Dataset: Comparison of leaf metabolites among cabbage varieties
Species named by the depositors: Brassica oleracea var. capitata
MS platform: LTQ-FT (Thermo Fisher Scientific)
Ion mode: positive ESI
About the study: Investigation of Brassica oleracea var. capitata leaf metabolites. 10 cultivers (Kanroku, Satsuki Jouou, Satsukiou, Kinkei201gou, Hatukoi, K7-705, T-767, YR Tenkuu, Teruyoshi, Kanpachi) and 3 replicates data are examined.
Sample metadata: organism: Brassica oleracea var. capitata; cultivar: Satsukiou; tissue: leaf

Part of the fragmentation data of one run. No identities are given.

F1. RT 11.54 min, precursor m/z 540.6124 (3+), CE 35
274.794: 4
305.007: 6
327.220: 11
340.127: 10
366.650: 8
385.690: 8
411.984: 6
417.143: 4
482.760: 19
489.933: 3
491.522: 7
498.042: 8
510.056: 13
524.586: 13
525.904: 9
529.558: 8
567.474: 10
665.306: 8
736.753: 100

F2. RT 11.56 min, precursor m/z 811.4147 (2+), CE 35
308.272: 4
666.361: 18
680.211: 50
680.975: 13
722.834: 11
723.523: 3
728.280: 4
736.719: 100
737.476: 34
788.541: 27
793.535: 7
794.519: 3
801.835: 5
1065.567: 6
1066.554: 8
1164.556: 9
1165.549: 24
1166.654: 4
1221.615: 4
1222.610: 9

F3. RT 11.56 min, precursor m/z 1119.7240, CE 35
562.345: 100
664.254: 52
988.247: 57

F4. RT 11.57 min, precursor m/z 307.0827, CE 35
130.089: 100
131.148: 3
243.222: 4

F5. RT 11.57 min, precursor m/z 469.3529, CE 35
219.238: 41
251.287: 36
323.069: 16
328.787: 8
336.720: 5
349.177: 9
355.652: 32
371.046: 43
376.111: 16
423.027: 9
426.974: 15
433.188: 34
450.971: 100
451.982: 11

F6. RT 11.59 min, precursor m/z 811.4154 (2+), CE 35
666.245: 15
671.600: 5
680.272: 73
722.862: 9
727.727: 4
728.475: 4
736.697: 100
737.436: 45
764.646: 3
788.288: 24
789.122: 9
793.511: 11
801.862: 7
995.477: 4
1065.437: 6
1066.562: 4
1164.508: 12
1165.616: 20
1166.672: 4
1221.599: 5
1222.606: 10

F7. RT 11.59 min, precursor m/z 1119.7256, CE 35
797.511: 100
985.323: 80

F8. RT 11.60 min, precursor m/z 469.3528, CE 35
177.842: 23
245.249: 39
252.062: 28
309.051: 14
319.095: 19
331.140: 26
338.054: 7
339.874: 7
351.257: 37
370.905: 25
374.256: 29
377.173: 32
387.862: 29
392.138: 38
397.239: 37
409.903: 29
421.060: 66
422.915: 58
427.777: 10
449.063: 53
450.024: 44
450.833: 100

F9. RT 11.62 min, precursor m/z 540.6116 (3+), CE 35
157.193: 5
277.118: 9
291.831: 14
321.826: 12
378.063: 8
401.932: 7
409.313: 6
415.529: 5
448.087: 7
468.853: 4
472.013: 13
474.859: 20
475.590: 8
486.652: 14
491.262: 42
493.993: 22
496.602: 24
498.966: 5
500.058: 11
522.310: 4
523.662: 15
626.377: 10
662.389: 14
680.230: 20
736.337: 100
1113.371: 18
1164.449: 20

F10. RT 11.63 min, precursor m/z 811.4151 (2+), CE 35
665.866: 8
666.585: 8
680.091: 44
680.937: 9
722.684: 13
727.781: 6
736.639: 100
737.451: 21
788.126: 16
788.899: 3
793.238: 7
794.004: 3
801.752: 7
994.461: 4
1065.506: 7
1066.491: 5
1164.533: 16
1165.537: 12
1166.625: 5
1221.620: 5
1222.615: 5

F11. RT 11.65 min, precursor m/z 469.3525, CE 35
221.099: 35
235.124: 22
251.252: 8
287.955: 11
337.861: 18
339.243: 16
339.965: 22
341.265: 29
360.859: 31
371.276: 20
387.375: 21
407.946: 10
414.920: 6
423.805: 13
450.733: 100
451.933: 33
453.093: 50
460.311: 56

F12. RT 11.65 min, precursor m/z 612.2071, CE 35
195.000: 12
196.174: 8
197.074: 4
236.236: 4
237.172: 7
365.246: 5
366.149: 8
367.359: 12
368.216: 6
369.157: 9
370.298: 11
397.268: 37
398.256: 73
399.227: 91
400.303: 10
436.115: 5
437.146: 8
438.202: 13
448.209: 17
449.313: 66
450.189: 100
451.314: 19
548.716: 3
579.232: 41
580.347: 8
593.275: 4
594.326: 4

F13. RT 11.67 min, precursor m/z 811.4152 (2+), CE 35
666.127: 10
680.055: 43
680.929: 14
722.382: 5
723.107: 8
727.531: 3
736.610: 100
737.456: 18
787.891: 9
788.562: 10
793.113: 7
794.061: 4
801.881: 6
994.472: 5
1065.543: 8
1066.505: 5
1164.574: 12
1165.507: 13
1166.599: 4
1221.484: 6
1222.630: 4

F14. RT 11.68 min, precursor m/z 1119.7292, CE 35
549.466: 33
763.392: 35
1009.354: 61
1061.729: 100

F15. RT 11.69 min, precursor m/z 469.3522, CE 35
219.114: 7
232.149: 31
243.202: 6
244.123: 12
260.994: 33
270.014: 20
287.207: 10
322.194: 14
324.795: 11
333.106: 58
334.967: 5
337.298: 8
339.211: 33
340.049: 10
346.244: 46
352.877: 13
367.156: 5
371.118: 8
376.801: 46
378.822: 6
379.439: 35
380.086: 6
381.151: 42
388.847: 17
415.693: 13
422.887: 68
425.222: 8
426.213: 12
428.105: 6
441.282: 5
451.023: 100
451.844: 27
458.713: 9

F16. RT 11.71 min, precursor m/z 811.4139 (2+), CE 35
308.169: 4
439.281: 3
666.034: 19
666.970: 3
680.077: 68
680.971: 15
722.660: 19
727.722: 5
736.355: 75
736.995: 100
737.923: 3
787.782: 12
788.495: 15
793.101: 10
793.947: 8
801.749: 7
994.413: 6
1065.565: 10
1066.601: 6
1164.540: 25
1165.527: 17
1166.594: 5
1221.549: 10
1222.566: 7

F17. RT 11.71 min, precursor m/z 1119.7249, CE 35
790.523: 85
796.691: 100

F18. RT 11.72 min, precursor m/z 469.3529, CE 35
244.906: 29
251.308: 16
256.099: 13
332.854: 30
337.064: 24
338.261: 100
354.975: 23
356.766: 36
373.068: 20
376.853: 24
396.921: 33
425.258: 6
431.100: 84
433.020: 27
434.141: 6
441.908: 27
450.656: 29

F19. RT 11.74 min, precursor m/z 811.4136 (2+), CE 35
666.077: 9
680.105: 50
681.057: 9
722.426: 7
723.089: 9
727.787: 5
728.513: 3
736.606: 100
737.470: 21
788.137: 18
788.881: 4
792.868: 4
793.671: 7
801.767: 5
994.363: 4
1065.459: 6
1066.482: 6
1164.531: 14
1165.516: 13
1166.565: 3
1221.654: 6
1222.634: 4

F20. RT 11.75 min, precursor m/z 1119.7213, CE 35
1078.708: 100

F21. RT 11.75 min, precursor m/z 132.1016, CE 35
86.153: 100

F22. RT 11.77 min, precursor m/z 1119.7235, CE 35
1092.843: 100

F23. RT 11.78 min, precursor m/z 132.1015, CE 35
86.151: 100

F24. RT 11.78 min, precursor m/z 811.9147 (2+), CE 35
666.596: 18
680.209: 51
680.960: 30
722.775: 12
723.602: 9
728.055: 5
736.813: 100
737.518: 58
788.588: 25
789.413: 3
793.718: 14
794.644: 4
802.646: 7
995.424: 3
1065.784: 5
1066.640: 8
1164.540: 9
1165.548: 20
1166.586: 10
1221.714: 3
1222.562: 7
1223.656: 5

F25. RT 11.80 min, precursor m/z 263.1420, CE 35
132.125: 100

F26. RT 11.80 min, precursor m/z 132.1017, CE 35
86.207: 100

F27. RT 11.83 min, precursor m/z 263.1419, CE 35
86.184: 8
132.096: 100

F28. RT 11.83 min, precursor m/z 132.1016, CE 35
86.149: 100

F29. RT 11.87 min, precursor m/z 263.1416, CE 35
86.250: 10
132.140: 100

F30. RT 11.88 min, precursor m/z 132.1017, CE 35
86.146: 100

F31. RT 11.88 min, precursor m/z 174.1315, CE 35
102.106: 6
128.062: 35
130.146: 100
131.970: 24
132.972: 8
141.962: 8
146.157: 9
152.106: 5
156.032: 99
157.098: 41

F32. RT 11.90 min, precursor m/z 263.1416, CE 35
134.052: 11
137.128: 4
143.115: 5
148.140: 3
148.998: 5
173.143: 10
174.040: 5
199.240: 7
216.004: 14
217.081: 63
220.883: 13
221.971: 4
227.092: 23
235.026: 36
237.268: 5
245.082: 100
254.048: 5
255.155: 8

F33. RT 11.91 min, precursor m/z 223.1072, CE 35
122.013: 4
153.199: 5
159.200: 4
177.043: 14
178.131: 8
179.083: 4
180.993: 3
187.033: 5
188.188: 3
191.874: 3
195.079: 44
205.191: 10
207.073: 100
209.141: 7

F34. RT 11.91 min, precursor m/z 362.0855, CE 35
136.129: 100

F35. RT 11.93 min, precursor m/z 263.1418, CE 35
86.239: 9
132.088: 100

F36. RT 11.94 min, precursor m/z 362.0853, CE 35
136.109: 100

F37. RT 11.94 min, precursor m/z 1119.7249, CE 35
762.934: 81
1092.629: 100

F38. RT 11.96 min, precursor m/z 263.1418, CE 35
132.122: 100

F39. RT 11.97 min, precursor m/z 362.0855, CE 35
136.102: 100

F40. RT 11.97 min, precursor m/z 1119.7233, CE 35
960.395: 25
1070.923: 100
1092.805: 36
